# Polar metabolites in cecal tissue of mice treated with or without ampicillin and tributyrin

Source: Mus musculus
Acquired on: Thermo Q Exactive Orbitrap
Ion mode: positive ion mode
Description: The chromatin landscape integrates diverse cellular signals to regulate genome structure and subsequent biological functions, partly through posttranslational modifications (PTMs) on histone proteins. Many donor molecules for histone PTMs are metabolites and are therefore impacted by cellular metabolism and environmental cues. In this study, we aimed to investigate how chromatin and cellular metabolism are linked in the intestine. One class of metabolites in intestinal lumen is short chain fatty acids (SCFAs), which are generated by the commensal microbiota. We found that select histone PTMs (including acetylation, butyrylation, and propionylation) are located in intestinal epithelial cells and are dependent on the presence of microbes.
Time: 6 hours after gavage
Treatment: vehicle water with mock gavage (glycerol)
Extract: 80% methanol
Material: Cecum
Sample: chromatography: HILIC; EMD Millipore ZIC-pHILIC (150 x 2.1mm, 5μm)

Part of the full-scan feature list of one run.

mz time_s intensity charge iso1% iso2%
134.081 724 9.2e5 - - -
104.070 726 1.4e7 1 4 -
86.060 726 1.4e6 1 5 -
182.081 728 8.6e6 1 9 -
139.050 728 3.8e6 1 7 -
192.108 728 1.1e6 - - -
165.055 728 8.7e5 1 13 -
117.066 730 1.4e6 1 5 -
103.086 730 9.2e5 1 5 -
137.071 732 2.8e7 1 7 -
130.097 732 7.3e5 1 4 -
132.113 733 1.7e6 1 5 1
244.094 733 8.7e5 1 6 -
76.076 737 7.2e5 1 3 -
164.092 745 7.2e5 1 8 -
160.076 747 1.9e7 1 10 -
177.102 747 1.4e7 1 11 -
175.108 747 4.2e6 1 7 -
184.060 747 1.8e6 1 8 -
154.050 747 8.4e5 1 9 -
216.098 751 1.1e6 1 8 -
188.103 751 8.0e5 - - -
170.092 753 2.9e6 1 8 -
122.081 753 7.4e5 - - -
59.061 755 1.4e6 - - -
127.050 757 1.9e6 1 5 -
188.092 757 1.0e6 1 8 -
234.077 763 1.0e6 1 8 5
174.087 767 7.9e5 1 8 -
280.092 769 8.0e6 1 8 -
296.066 769 6.1e6 1 9 7
276.191 769 2.0e6 1 15 -
385.129 770 1.9e6 1 16 -
72.982 772 1.1e6 - - -
537.194 773 1.2e7 1 17 4
284.106 774 4.8e6 - - -
261.605 774 2.4e6 - - -
362.083 774 1.9e6 1 11 -
283.110 774 9.7e5 - - -
553.168 774 5.5e6 1 19 8
526.197 774 2.5e6 2 51 -
654.748 774 2.1e6 2 61 -
258.110 776 4.3e8 1 9 1
262.103 776 8.8e6 2 21 -
104.107 776 5.1e6 1 6 -
125.000 776 1.3e6 - - -
271.165 776 1.0e6 - - -
58.065 776 8.0e5 - - -
794.296 776 5.5e6 1 28 7
810.270 776 1.6e6 1 27 12
783.299 776 7.2e5 2 77 -
72.983 778 1.9e6 - - -
515.213 778 6.0e7 1 18 4
772.314 778 3.5e6 1 26 8
523.198 778 2.7e6 1 20 4
72.055 782 8.5e5 - - -
646.281 782 4.9e6 1 24 5
668.264 782 1.0e6 1 25 7
389.179 783 1.3e7 1 14 3
777.350 784 1.1e6 1 28 7
520.248 786 1.4e6 1 21 4
72.982 787 3.8e6 - - -
132.126 787 1.3e6 - - -
57.045 787 9.1e5 - - -
651.318 787 1.4e6 1 26 6
133.074 789 1.8e7 1 5 -
72.055 789 1.2e6 - - -
230.096 791 1.5e6 - - -
132.077 793 1.6e9 1 4 -
263.146 793 2.8e7 1 10 -
525.285 793 1.4e6 1 19 3
72.055 795 1.2e6 - - -
132.127 796 1.3e6 - - -
87.079 798 1.2e6 - - -
132.028 798 9.6e5 - - -
170.033 800 1.3e6 - - -
154.059 800 1.3e6 - - -
129.066 802 1.2e6 - - -
72.983 804 2.0e6 - - -
90.055 808 9.1e7 1 4 1
168.077 808 8.7e6 1 8 -
171.113 808 1.4e6 - - -
120.065 810 3.4e7 1 5 -
102.055 810 4.9e6 1 4 -
74.060 810 2.8e6 - - -
125.076 810 1.0e6 - - -
146.092 815 2.4e6 1 5 -
189.123 815 1.7e6 1 9 -
176.092 815 1.2e6 1 6 -
190.107 817 1.3e6 - - -
160.108 817 1.2e6 - - -
247.058 819 1.3e6 1 6 -
156.077 823 4.3e7 1 7 -
165.088 823 4.7e6 - - -
349.117 823 3.6e6 1 12 4
162.076 823 1.5e6 1 6 12
239.139 823 8.6e5 - - -
110.027 825 4.2e6 1 2 5
110.071 825 2.6e6 1 6 -
88.076 825 1.9e6 - - -
164.092 825 1.2e6 - - -
86.060 829 4.0e6 - - -
248.113 829 1.3e6 1 11 -
212.095 831 1.4e7 1 8 4
322.107 831 1.3e6 1 12 4
120.102 831 1.1e6 - - -
204.087 831 8.1e5 1 7 -
175.108 831 7.8e5 - - -
104.070 833 2.7e7 1 5 -
123.055 833 8.1e5 - - -
87.044 835 4.9e6 1 4 -
225.123 840 7.5e6 1 12 -
118.086 842 1.0e7 1 6 -
72.983 842 1.3e6 - - -
101.060 842 1.3e6 - - -
100.076 844 1.0e6 - - -
147.076 846 3.6e8 1 6 1
126.022 846 2.1e8 1 2 5
130.050 846 1.1e8 1 5 -
84.044 846 1.5e7 1 4 -
251.036 846 1.1e7 1 4 8
167.048 846 7.0e6 1 5 4
101.071 846 5.9e6 1 5 -
176.092 846 5.1e6 1 7 -
143.048 846 4.2e6 - - -
108.011 846 1.9e6 - - -
127.021 846 1.6e6 - - -
376.051 846 1.4e6 - - -
501.066 846 2.5e6 1 12 17
626.080 846 1.4e6 1 17 22
171.076 848 3.4e6 1 8 -
148.073 848 2.5e6 - - -
72.984 848 1.2e6 - - -
290.134 850 3.5e6 1 13 -
198.124 853 7.2e5 - - -
118.061 861 9.1e6 1 3 -
62.060 861 7.8e6 1 2 -
170.058 861 1.6e6 1 4 -
255.097 861 8.0e5 - - -
134.081 863 7.7e5 - - -
114.066 865 8.6e6 - - -
76.039 867 6.5e6 1 2 -
133.061 869 9.7e6 1 4 1
228.098 869 1.5e6 1 9 -
87.055 869 8.6e5 1 4 -
136.062 873 8.7e5 - - -
227.114 875 9.2e5 1 10 -
136.062 878 1.8e6 - - -
332.562 880 3.9e6 2 25 -
261.144 880 1.3e6 1 14 -
664.116 880 1.9e7 1 26 9
542.068 880 9.9e5 1 19 4
216.063 882 1.6e7 1 6 1
106.050 882 6.4e6 - - -
198.053 882 1.3e6 1 5 -
123.055 884 5.5e6 1 7 -
348.070 886 5.2e7 1 10 2
240.087 886 2.2e6 1 11 -
559.158 886 5.8e6 1 20 5
605.287 886 1.0e6 2 58 -
176.103 887 7.0e7 1 7 1
159.076 887 2.1e7 1 6 1
136.062 887 2.9e6 1 6 -
113.071 887 1.3e6 - - -
177.100 887 7.6e5 - - -
695.133 888 2.0e6 1 26 6
120.102 891 9.3e5 1 7 -
399.144 895 7.7e5 1 21 -
86.060 895 7.4e5 - - -
100.112 897 1.0e6 - - -
205.082 897 8.8e5 1 9 -
308.091 899 2.6e7 1 11 5
330.073 899 7.2e5 1 14 -
531.137 901 2.2e6 1 17 4
491.158 903 8.2e5 1 18 3
262.051 906 1.8e6 - - -
184.073 908 3.5e8 1 5 1
367.139 908 1.5e7 1 11 2
185.071 908 1.2e6 - - -
72.984 908 8.7e5 - - -
86.096 910 8.2e5 - - -
124.999 910 7.2e5 - - -
58.065 912 1.6e6 - - -
123.055 912 1.2e6 - - -
151.625 916 1.4e7 2 17 -
206.055 916 1.5e6 - - -
148.060 918 2.1e8 1 5 1
130.050 918 2.9e7 1 5 1
84.044 918 1.1e7 1 4 -
102.055 918 1.0e7 1 5 -
222.029 918 1.2e6 - - -
149.058 918 8.5e5 - - -
171.076 918 8.5e5 - - -
190.071 920 1.5e6 - - -
72.984 920 9.4e5 - - -
260.197 922 2.0e6 1 15 -
233.149 925 9.1e5 1 13 -
162.076 931 6.2e6 1 7 -
245.113 935 1.8e6 1 11 -
134.045 937 1.8e7 1 4 1
116.034 937 1.1e6 1 5 -
88.039 939 3.1e6 1 3 -
489.115 939 7.5e6 1 17 3
176.055 943 9.5e5 1 5 -
384.115 943 7.5e5 1 14 -
276.119 948 2.5e6 1 11 -
195.003 948 7.4e5 - - -
173.021 950 7.1e6 1 3 1
98.984 950 1.8e6 - - -
205.082 952 3.0e6 1 8 1
231.098 952 9.0e5 1 11 -
560.079 955 5.0e6 1 18 4
293.098 956 1.4e6 1 12 -
325.043 958 1.0e6 1 9 -
233.150 960 3.7e6 1 11 -
203.150 964 3.6e6 1 9 -
428.037 964 1.7e6 1 11 3
90.055 964 8.7e5 - - -
194.085 964 8.6e5 - - -
212.043 969 3.5e6 1 5 -
204.087 969 1.1e6 1 8 -
219.134 969 9.6e5 1 10 -
608.089 970 1.7e6 1 20 5
615.155 973 9.3e5 1 23 6
175.144 977 1.8e6 1 10 -
349.054 977 1.1e6 1 10 -
490.074 977 8.2e5 1 14 3
142.026 979 6.4e6 1 2 -
86.060 983 8.1e5 - - -
283.045 983 7.2e5 - - -
242.642 985 2.9e6 2 27 -
250.051 986 9.8e5 1 8 9
338.076 994 1.6e6 1 10 2
59.061 996 7.2e5 - - -
324.059 1000 1.1e6 1 12 -
223.075 1000 9.0e5 1 8 6
189.160 1012 3.5e6 1 10 -
205.118 1015 9.3e5 1 9 -
508.003 1029 9.9e5 1 12 3
239.139 1035 8.0e5 - - -
364.065 1040 2.4e6 1 10 2
296.097 1040 9.2e5 1 11 -
327.596 1050 7.2e5 2 22 -
90.055 1052 7.7e5 - - -
246.181 1056 6.5e6 1 12 1
277.103 1065 1.2e6 1 11 -
191.139 1081 1.1e6 - - -
60.056 1083 1.4e7 - - -
161.128 1088 8.9e6 1 8 -
635.141 1089 1.4e6 1 25 10
84.911 1090 2.2e6 - - -
86.909 1090 8.9e5 - - -
651.114 1092 6.6e6 1 25 18
307.083 1096 1.0e7 2 24 -
308.081 1096 7.5e5 2 27 -
613.159 1096 3.5e7 1 26 10
689.070 1096 8.5e5 1 24 24
657.148 1096 7.9e5 1 28 12
484.116 1096 7.4e5 1 19 8
727.026 1098 7.6e5 1 26 32
250.051 1101 5.3e6 1 8 8
94.929 1120 1.8e7 - - -
176.875 1120 1.0e7 1 1 21
96.928 1120 2.9e6 - - -
122.924 1120 1.6e6 1 2 16
232.842 1120 7.5e5 - - -
160.901 1130 5.8e6 1 1 14
78.956 1132 5.2e6 - - -
200.894 1132 8.2e5 - - -
144.927 1138 8.5e6 1 1 7
184.920 1138 1.3e6 - - -
128.953 1146 2.5e7 1 1 1
198.956 1146 1.7e6 1 2 -
196.941 1146 1.3e6 1 2 -
236.933 1146 1.0e6 1 3 -
158.964 1146 9.5e5 - - -
90.977 1147 7.1e6 1 1 -
62.982 1147 6.1e6 - - -
64.016 1147 5.1e6 1 3 -
168.946 1147 3.3e6 1 1 1
234.918 1147 1.5e6 1 3 -
234.077 1151 7.7e5 1 8 6
147.113 1153 6.2e6 1 6 -
130.086 1153 1.5e6 1 7 -
175.119 1176 3.1e7 1 7 -
185.127 1176 2.3e6 - - -
72.081 1226 9.1e5 - - -
188.176 1363 9.3e5 1 9 -
212.095 1466 3.8e6 1 8 4
90.091 1508 1.8e6 - - -
102.128 1577 8.6e5 - - -
100.112 1583 1.6e6 - - -
88.112 1583 1.1e6 1 6 -
74.096 1583 7.9e5 - - -
276.196 1615 1.4e6 1 19 -
172.133 1619 8.3e5 1 9 -
338.342 1621 7.6e5 1 24 3
